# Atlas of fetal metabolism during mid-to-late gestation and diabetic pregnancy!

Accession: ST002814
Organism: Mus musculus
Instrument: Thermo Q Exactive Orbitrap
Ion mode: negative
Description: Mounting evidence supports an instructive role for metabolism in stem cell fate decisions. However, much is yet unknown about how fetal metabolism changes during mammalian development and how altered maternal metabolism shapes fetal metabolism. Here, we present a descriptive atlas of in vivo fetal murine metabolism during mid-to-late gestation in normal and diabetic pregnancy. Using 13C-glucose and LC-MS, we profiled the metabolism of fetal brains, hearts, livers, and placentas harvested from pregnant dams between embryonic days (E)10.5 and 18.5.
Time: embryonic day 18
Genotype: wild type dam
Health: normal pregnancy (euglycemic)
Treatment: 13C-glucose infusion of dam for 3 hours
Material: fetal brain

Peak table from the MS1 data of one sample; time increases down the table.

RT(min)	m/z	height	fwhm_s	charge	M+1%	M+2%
9.90	156.0280	3.4e4	16	-	-	-
9.90	303.1149	2.8e4	22	-	-	-
9.90	226.0334	2.8e4	16	-	-	-
9.90	615.2548	2.7e4	16	-	-	-
9.90	303.0525	2.3e4	22	-	-	-
9.90	156.0644	2.3e4	86	-	-	-
9.90	303.0423	2.1e4	22	-	-	-
9.90	243.0610	1.8e4	19	-	-	-
9.90	930.0210	1.7e4	12	-	-	-
9.95	495.1065	1.5e5	19	1	22	-
9.95	423.0390	1.5e5	19	1	14	-
9.95	629.1524	1.2e5	13	-	-	-
9.95	288.0813	9.6e4	19	-	-	-
9.95	513.1172	9.2e4	19	1	18	-
9.95	347.0446	8.5e4	19	-	-	-
9.95	182.9360	8.2e4	55	-	-	-
9.95	129.0410	7.0e4	16	-	-	-
9.95	459.0622	6.6e4	13	-	-	-
9.95	187.9934	6.1e4	32	-	-	-
9.95	444.0986	5.4e4	19	-	-	-
9.95	514.1670	4.9e4	13	-	-	-
9.95	75.7703	4.7e4	19	-	-	-
9.95	727.1278	4.5e4	13	-	-	-
9.95	307.0943	4.3e4	19	-	-	-
9.95	341.0360	4.1e4	16	-	-	-
9.95	182.8959	4.0e4	39	-	-	-
9.95	521.0158	3.5e4	19	-	-	-
9.95	194.9037	3.4e4	19	-	-	-
9.95	341.0276	3.3e4	16	-	-	-
9.95	706.0964	3.3e4	13	-	-	-
9.95	400.9737	2.5e4	16	-	-	-
9.95	505.0727	1.7e4	19	-	-	-
9.95	322.0416	1.7e4	16	-	-	-
9.95	112.9972	1.5e4	156	-	-	-
9.95	369.0258	1.2e4	13	-	-	-
10.00	168.9790	7.0e4	19	-	-	-
10.00	338.0633	2.7e4	20	-	-	-
10.00	105.9339	2.7e4	128	-	-	-
10.00	423.9896	2.1e4	16	-	-	-
10.00	155.0436	2.1e4	26	-	-	-
10.00	381.0578	2.0e4	19	-	-	-
10.00	423.0264	1.9e4	16	-	-	-
10.00	157.0596	1.5e4	305	-	-	-
10.06	593.1537	5.1e4	13	-	-	-
10.06	387.0417	3.2e4	13	-	-	-
10.11	271.0551	1.3e5	17	-	-	-
10.11	667.0589	8.2e4	20	1	50	55
10.11	298.0218	6.2e4	34	-	-	-
10.11	569.5468	5.7e4	17	2	44	-
10.11	182.9476	2.3e4	56	-	-	-
10.11	200.9842	2.2e4	30	-	-	-
10.11	333.0256	2.0e4	17	-	-	-
10.11	144.0280	1.7e4	20	-	-	-
10.11	629.5257	1.5e4	17	-	-	-
10.11	96.9907	1.2e4	61	-	-	-
10.11	172.0230	1.0e4	16	-	-	-
10.17	731.0973	1.0e5	20	1	30	-
10.17	254.9795	8.6e4	24	-	-	-
10.17	655.1049	6.5e4	20	1	27	-
10.17	318.0915	4.8e4	20	-	-	-
10.17	306.0647	4.2e4	20	-	-	-
10.17	649.0923	3.9e4	20	1	40	-
10.17	259.0109	3.8e4	20	-	-	-
10.17	822.2257	3.2e4	17	-	-	-
10.17	380.0119	3.1e4	20	-	-	-
10.17	753.0787	3.0e4	20	-	-	-
10.17	580.5373	2.8e4	17	-	-	-
10.17	184.0591	2.5e4	44	-	-	-
10.17	306.5712	2.3e4	13	-	-	-
10.17	393.0759	2.3e4	20	-	-	-
10.17	329.0254	2.0e4	13	-	-	-
10.17	829.0719	1.8e4	17	-	-	-
10.17	70.3479	1.7e4	13	-	-	-
10.17	677.0861	1.6e4	17	-	-	-
10.17	671.0734	1.5e4	17	-	-	-
10.22	588.0700	1.8e5	20	1	19	-
10.22	744.0779	1.2e5	17	1	30	-
10.22	175.9964	8.7e4	17	-	-	-
10.22	371.5351	6.3e4	24	2	37	-
10.22	94.9910	5.6e4	79	-	-	-
10.22	275.0861	3.7e4	17	-	-	-
10.22	293.5317	2.6e4	20	-	-	-
10.22	554.1183	1.8e4	14	-	-	-
10.22	182.9753	1.4e4	20	-	-	-
10.28	204.9967	1.2e5	30	-	-	-
10.28	351.0540	6.4e4	17	-	-	-
10.28	262.9512	6.0e4	17	-	-	-
10.28	610.1079	4.7e4	17	-	-	-
10.28	210.9701	4.6e4	24	-	-	-
10.28	288.9474	3.9e4	20	-	-	-
10.28	304.0765	3.9e4	17	-	-	-
10.28	356.3843	3.4e4	17	-	-	-
10.28	186.9629	3.0e4	24	-	-	-
10.28	374.9833	2.7e4	14	-	-	-
10.28	267.0364	2.1e4	14	-	-	-
10.28	116.9808	1.6e4	27	-	-	-
10.28	184.9674	1.4e4	24	-	-	-
10.28	465.9785	1.3e4	28	-	-	-
10.28	148.0312	1.0e4	17	-	-	-
10.33	313.0016	6.3e4	40	-	-	-
